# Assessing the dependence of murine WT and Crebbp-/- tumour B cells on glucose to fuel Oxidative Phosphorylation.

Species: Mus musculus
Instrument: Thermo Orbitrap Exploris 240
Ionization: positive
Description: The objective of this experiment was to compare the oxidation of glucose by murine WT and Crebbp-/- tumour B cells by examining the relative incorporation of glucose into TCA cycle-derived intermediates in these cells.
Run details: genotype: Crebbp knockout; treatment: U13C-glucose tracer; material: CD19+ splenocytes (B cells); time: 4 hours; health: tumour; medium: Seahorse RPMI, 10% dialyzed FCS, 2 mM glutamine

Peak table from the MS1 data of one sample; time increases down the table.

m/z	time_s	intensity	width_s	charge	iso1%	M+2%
304.937	1112	4.9e4	13	-	-	-
123.040	1113	4.0e5	12	-	-	-
119.040	1113	1.1e5	189	-	-	-
118.086	1114	4.9e5	8	-	-	-
82.014	1114	5.3e4	187	-	-	-
100.078	1116	7.3e4	10	-	-	-
212.107	1117	1.1e5	23	-	-	-
112.087	1118	9.1e5	5	-	-	-
139.018	1120	2.7e5	179	-	-	-
112.087	1121	8.1e5	7	-	-	-
212.090	1121	3.9e5	17	-	-	-
123.040	1121	3.7e5	12	-	-	-
101.079	1127	3.9e5	12	-	-	-
112.087	1128	6.8e5	4	-	-	-
123.040	1128	3.7e5	4	-	-	-
139.018	1128	2.4e5	27	-	-	-
462.147	1130	8.8e4	139	-	-	-
123.040	1131	3.7e5	6	-	-	-
212.138	1131	5.1e4	13	-	-	-
97.991	1137	4.8e5	20	-	-	-
140.997	1137	5.7e4	63	-	-	-
559.235	1139	5.4e4	13	-	-	-
280.121	1140	1.7e5	27	1	13	-
123.040	1141	3.8e5	18	-	-	-
236.897	1141	5.3e4	67	-	-	-
100.078	1141	5.0e4	8	-	-	-
290.035	1142	2.2e5	191	-	-	-
766.355	1144	1.4e5	9	-	-	-
194.085	1145	1.0e6	26	-	-	-
406.691	1145	1.7e5	11	-	-	-
356.007	1145	1.2e5	41	-	-	-
323.175	1145	6.2e4	4	-	-	-
92.071	1145	5.9e4	11	-	-	-
262.144	1145	5.7e4	5	-	-	-
226.180	1145	5.3e4	5	-	-	-
194.118	1146	8.9e5	33	-	-	-
212.090	1146	3.1e5	13	-	-	-
291.069	1146	2.1e5	146	-	-	-
745.801	1146	1.5e5	11	-	-	-
133.079	1146	6.2e4	158	-	-	-
502.728	1147	1.0e5	10	-	-	-
214.102	1147	8.6e4	44	-	-	-
397.184	1148	1.6e5	13	-	-	-
811.168	1148	8.5e4	6	-	-	-
98.071	1148	7.3e4	12	-	-	-
257.153	1148	6.3e4	7	-	-	-
212.110	1148	5.7e4	13	-	-	-
340.029	1148	5.5e4	13	-	-	-
511.733	1149	1.7e5	11	2	53	-
215.094	1149	1.5e5	33	-	-	-
656.253	1149	1.3e5	15	-	-	-
250.051	1150	8.1e5	21	1	8	-
766.299	1150	1.7e5	17	-	-	-
274.057	1150	1.3e5	193	-	-	-
461.139	1150	1.2e5	16	-	-	-
766.160	1151	1.6e5	10	-	-	-
315.159	1151	1.5e5	15	-	-	-
166.975	1151	1.2e5	27	-	-	-
198.124	1151	9.3e4	26	-	-	-
353.207	1152	3.3e5	21	-	-	-
236.073	1152	2.7e5	22	-	-	-
766.271	1152	1.7e5	15	-	-	-
421.174	1152	1.4e5	23	-	-	-
128.082	1152	1.4e5	46	-	-	-
229.180	1152	9.2e4	17	-	-	-
286.274	1152	7.7e4	20	-	-	-
283.165	1152	7.2e4	13	-	-	-
556.442	1152	7.0e4	22	-	-	-
279.159	1153	3.8e5	16	-	-	-
438.379	1153	2.7e5	19	1	22	-
394.353	1153	2.7e5	20	1	27	-
297.160	1153	2.5e5	22	-	-	-
406.222	1153	2.3e5	19	-	-	-
350.327	1153	2.2e5	12	-	-	-
331.002	1153	1.9e5	16	-	-	-
255.232	1153	1.9e5	15	-	-	-
241.216	1153	1.9e5	9	-	-	-
428.276	1153	1.7e5	15	-	-	-
612.181	1153	1.7e5	24	1	47	-
342.218	1153	1.7e5	18	-	-	-
424.363	1153	1.5e5	16	-	-	-
570.458	1153	1.4e5	18	-	-	-
149.023	1153	1.4e5	17	-	-	-
211.169	1153	1.4e5	21	-	-	-
526.432	1153	1.4e5	20	-	-	-
283.263	1153	1.4e5	18	-	-	-
616.288	1153	1.3e5	17	-	-	-
447.346	1153	1.3e5	14	-	-	-
388.342	1153	1.3e5	15	-	-	-
199.169	1153	1.3e5	20	-	-	-
364.342	1153	1.2e5	16	-	-	-
380.337	1153	1.2e5	21	-	-	-
614.484	1153	1.0e5	20	-	-	-
336.311	1153	9.9e4	16	-	-	-
788.137	1153	9.4e4	11	-	-	-
540.447	1153	9.2e4	17	-	-	-
234.185	1153	9.1e4	20	-	-	-
200.165	1153	8.9e4	22	-	-	-
423.249	1153	8.9e4	20	-	-	-
251.201	1153	8.6e4	19	-	-	-
